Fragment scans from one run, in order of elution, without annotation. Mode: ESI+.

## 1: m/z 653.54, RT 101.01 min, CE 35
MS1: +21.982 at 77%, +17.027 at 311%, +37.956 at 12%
mz_array: [323.352, 341.298, 371.273, 383.392, 388.983, 401.285, 411.401, 439.384, 443.090, 453.497, 471.361, 472.537, 481.556, 597.615, 599.592, 625.482, 634.756, 635.752]
intensity_array: [12, 13, 22, 31, 15, 32, 10, 100, 25, 23, 10, 21, 10, 14, 38, 47, 76, 73]

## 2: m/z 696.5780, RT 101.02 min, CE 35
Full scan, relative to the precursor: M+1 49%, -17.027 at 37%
mz_array: [399.298, 409.446, 410.408, 425.285, 426.331, 432.466, 439.485, 452.238, 480.686, 508.795, 563.130, 564.608, 565.644, 592.467, 593.591, 663.372, 680.020, 681.121]
intensity_array: [18, 18, 25, 19, 14, 14, 9, 20, 14, 17, 9, 20, 39, 84, 100, 21, 33, 93]

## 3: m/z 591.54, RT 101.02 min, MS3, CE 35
mz_array: [179.059, 189.186, 216.967, 217.607, 235.218, 237.422, 245.496, 253.221, 260.960, 263.132, 265.549, 278.818, 281.242, 321.382, 327.030, 378.491, 517.750, 575.895]
intensity_array: [16, 11, 39, 14, 76, 7, 31, 100, 23, 9, 19, 13, 55, 19, 19, 8, 18, 7]

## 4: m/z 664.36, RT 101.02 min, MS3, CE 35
mz_array: [552.228, 607.261, 608.346]
intensity_array: [37, 6, 100]

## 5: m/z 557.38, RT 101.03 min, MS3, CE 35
mz_array: [318.493, 469.500]
intensity_array: [100, 84]

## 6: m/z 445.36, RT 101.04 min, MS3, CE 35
mz_array: [217.156, 245.324, 273.194, 291.457, 301.331, 405.852, 407.005]
intensity_array: [12, 7, 100, 8, 53, 57, 13]

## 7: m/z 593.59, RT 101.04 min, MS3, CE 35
mz_array: [355.467]
intensity_array: [100]

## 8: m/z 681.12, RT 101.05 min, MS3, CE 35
mz_array: [231.002, 284.263, 341.431, 430.507, 448.406, 508.527, 525.225, 536.431, 564.453, 592.573, 631.650, 632.971, 639.013]
intensity_array: [41, 100, 44, 68, 33, 32, 25, 25, 60, 30, 25, 78, 28]

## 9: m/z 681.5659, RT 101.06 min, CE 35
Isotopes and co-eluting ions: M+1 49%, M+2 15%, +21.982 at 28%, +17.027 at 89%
mz_array: [337.378, 349.827, 435.394, 452.429, 453.308, 481.497, 509.380, 547.609, 565.750, 591.544, 593.617, 629.115, 631.259, 634.449, 635.746, 645.654, 662.635, 663.605]
intensity_array: [19, 18, 12, 19, 24, 10, 13, 25, 13, 15, 10, 13, 11, 13, 33, 28, 94, 100]

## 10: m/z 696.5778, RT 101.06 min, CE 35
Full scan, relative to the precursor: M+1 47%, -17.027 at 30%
mz_array: [314.672, 315.889, 328.386, 430.374, 431.365, 439.377, 442.478, 443.338, 533.892, 537.749, 573.496, 609.879, 611.626, 612.365, 634.714, 638.485, 680.344, 681.816]
intensity_array: [25, 38, 24, 66, 35, 14, 24, 34, 27, 23, 18, 16, 15, 17, 35, 14, 100, 52]

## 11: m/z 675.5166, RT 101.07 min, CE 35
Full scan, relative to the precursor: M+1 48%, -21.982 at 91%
mz_array: [265.136, 293.248, 321.351, 377.458, 384.365, 405.336, 419.444, 446.104, 447.430, 557.458, 559.643, 587.540, 657.573]
intensity_array: [3, 33, 17, 2, 3, 3, 38, 3, 29, 2, 11, 100, 4]

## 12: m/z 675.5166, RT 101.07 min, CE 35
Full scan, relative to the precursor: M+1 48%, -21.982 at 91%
mz_array: [293.329, 294.245, 295.357, 321.329, 322.333, 323.333, 355.344, 383.287, 405.342, 419.352, 420.497, 421.423, 448.415, 449.513, 561.557, 587.579, 588.602, 589.536]
intensity_array: [9, 4, 9, 6, 8, 15, 4, 4, 4, 10, 15, 34, 7, 39, 11, 9, 57, 100]

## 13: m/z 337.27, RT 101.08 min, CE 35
mz_array: [123.117, 150.889, 165.065, 167.088, 183.070, 184.083, 185.129, 189.174, 194.991, 207.042, 222.244, 263.222, 277.106, 279.203, 281.215, 287.288, 305.309, 319.293]
intensity_array: [3, 4, 3, 5, 4, 4, 4, 4, 11, 6, 4, 7, 5, 6, 6, 22, 74, 100]

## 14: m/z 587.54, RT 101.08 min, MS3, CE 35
mz_array: [179.059, 207.775, 233.276, 253.450, 293.305, 321.327, 333.294, 361.544, 427.941, 489.982, 513.723, 531.588]
intensity_array: [24, 17, 5, 29, 24, 84, 38, 100, 25, 16, 26, 58]

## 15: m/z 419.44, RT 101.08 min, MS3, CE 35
mz_array: [146.978, 275.223, 293.300, 363.360, 387.758]
intensity_array: [5, 29, 100, 24, 8]

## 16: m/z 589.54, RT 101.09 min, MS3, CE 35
mz_array: [219.433, 241.391, 258.868, 277.258, 293.289, 294.109, 295.276, 302.969, 321.238, 323.480, 333.416, 335.388, 341.455, 362.437, 363.222, 439.642, 491.595, 514.608]
intensity_array: [31, 69, 21, 57, 85, 17, 64, 23, 9, 6, 36, 14, 100, 39, 41, 19, 17, 23]

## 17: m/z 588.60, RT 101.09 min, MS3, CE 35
mz_array: [251.309, 322.307, 343.758, 363.309, 585.262]
intensity_array: [100, 58, 81, 82, 58]

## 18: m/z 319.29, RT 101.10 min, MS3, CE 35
mz_array: [131.150, 147.177, 173.029, 176.768, 221.089, 245.354, 248.155, 263.206, 269.251, 287.393]
intensity_array: [6, 12, 15, 14, 38, 29, 19, 33, 15, 100]

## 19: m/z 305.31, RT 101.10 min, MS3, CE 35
mz_array: [131.089, 151.096, 160.966, 173.087, 177.081, 181.098, 269.414, 287.537]
intensity_array: [30, 48, 42, 62, 52, 46, 82, 100]

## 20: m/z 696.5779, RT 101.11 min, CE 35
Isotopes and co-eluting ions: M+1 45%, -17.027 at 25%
mz_array: [383.425, 384.340, 397.376, 398.400, 399.417, 409.403, 410.391, 451.666, 536.679, 564.646, 565.427, 591.855, 592.543, 593.620, 608.508, 667.024, 680.280, 681.293]
intensity_array: [10, 23, 28, 47, 12, 20, 21, 14, 10, 22, 11, 16, 54, 63, 10, 10, 100, 29]

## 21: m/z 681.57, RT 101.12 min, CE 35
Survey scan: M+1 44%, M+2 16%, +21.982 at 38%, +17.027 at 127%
mz_array: [322.180, 383.372, 389.469, 411.372, 439.398, 450.691, 453.327, 463.544, 477.118, 481.377, 509.391, 537.640, 565.530, 591.535, 611.179, 635.742, 662.734, 663.716]
intensity_array: [31, 68, 14, 36, 28, 32, 36, 21, 15, 17, 40, 27, 29, 15, 26, 33, 90, 100]

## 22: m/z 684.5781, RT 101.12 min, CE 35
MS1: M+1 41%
mz_array: [355.375, 383.410, 397.309, 411.328, 425.383, 431.526, 465.847, 537.516, 565.574, 665.780]
intensity_array: [12, 20, 43, 2, 18, 4, 2, 8, 100, 4]

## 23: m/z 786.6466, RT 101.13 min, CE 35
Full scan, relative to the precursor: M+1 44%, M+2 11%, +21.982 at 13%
mz_array: [262.281, 302.064, 406.276, 412.682, 437.267, 460.279, 502.245, 530.384, 576.625, 614.783, 642.769, 670.592, 698.002, 698.792, 727.309, 742.690, 745.628, 768.833]
intensity_array: [38, 31, 28, 37, 32, 36, 56, 75, 27, 41, 41, 73, 95, 36, 30, 96, 42, 100]

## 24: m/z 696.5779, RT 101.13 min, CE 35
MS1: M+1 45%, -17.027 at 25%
mz_array: [381.412, 383.425, 397.342, 398.442, 409.391, 425.310, 437.453, 451.434, 535.519, 563.511, 564.521, 591.516, 592.589, 665.517, 666.390, 678.865, 679.481, 680.401]
intensity_array: [20, 39, 68, 17, 24, 10, 9, 13, 7, 48, 13, 100, 45, 23, 16, 18, 43, 26]

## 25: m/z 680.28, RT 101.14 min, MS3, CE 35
mz_array: [191.116, 212.468, 369.645, 383.465, 430.556, 564.547]
intensity_array: [10, 11, 38, 17, 100, 24]

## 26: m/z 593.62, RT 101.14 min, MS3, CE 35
mz_array: [218.340, 253.083, 265.355]
intensity_array: [100, 99, 89]

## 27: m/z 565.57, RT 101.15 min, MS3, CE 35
mz_array: [179.207, 189.155, 199.285, 207.134, 211.076, 217.284, 235.113, 239.124, 253.239, 263.351, 271.516, 280.962, 281.604, 414.536, 454.141, 491.849]
intensity_array: [2, 33, 4, 10, 5, 10, 12, 10, 100, 63, 18, 54, 14, 10, 11, 7]

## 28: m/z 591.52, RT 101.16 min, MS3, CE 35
mz_array: [193.358, 217.248, 235.246, 237.555, 245.176, 253.121, 253.761, 263.311, 265.149, 271.031, 281.241, 355.612, 499.869]
intensity_array: [5, 39, 24, 12, 30, 100, 5, 16, 12, 24, 7, 4, 18]

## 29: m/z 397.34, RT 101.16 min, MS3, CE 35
mz_array: [125.113, 150.959, 153.014, 161.011, 165.177, 177.214, 179.057, 189.030, 217.234, 225.269, 235.170, 253.122, 271.056]
intensity_array: [8, 7, 3, 4, 3, 7, 12, 3, 9, 8, 4, 100, 24]

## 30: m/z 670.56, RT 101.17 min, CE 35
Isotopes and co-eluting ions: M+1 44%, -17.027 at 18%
mz_array: [355.383, 383.321, 397.345, 425.386, 465.384, 537.504, 565.511, 651.693, 652.429, 653.088]
intensity_array: [13, 21, 63, 18, 2, 9, 100, 3, 12, 36]

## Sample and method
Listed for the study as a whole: food metagenome, blank sample
Instrument: LTQ-FT (Thermo Fisher Scientific)
Run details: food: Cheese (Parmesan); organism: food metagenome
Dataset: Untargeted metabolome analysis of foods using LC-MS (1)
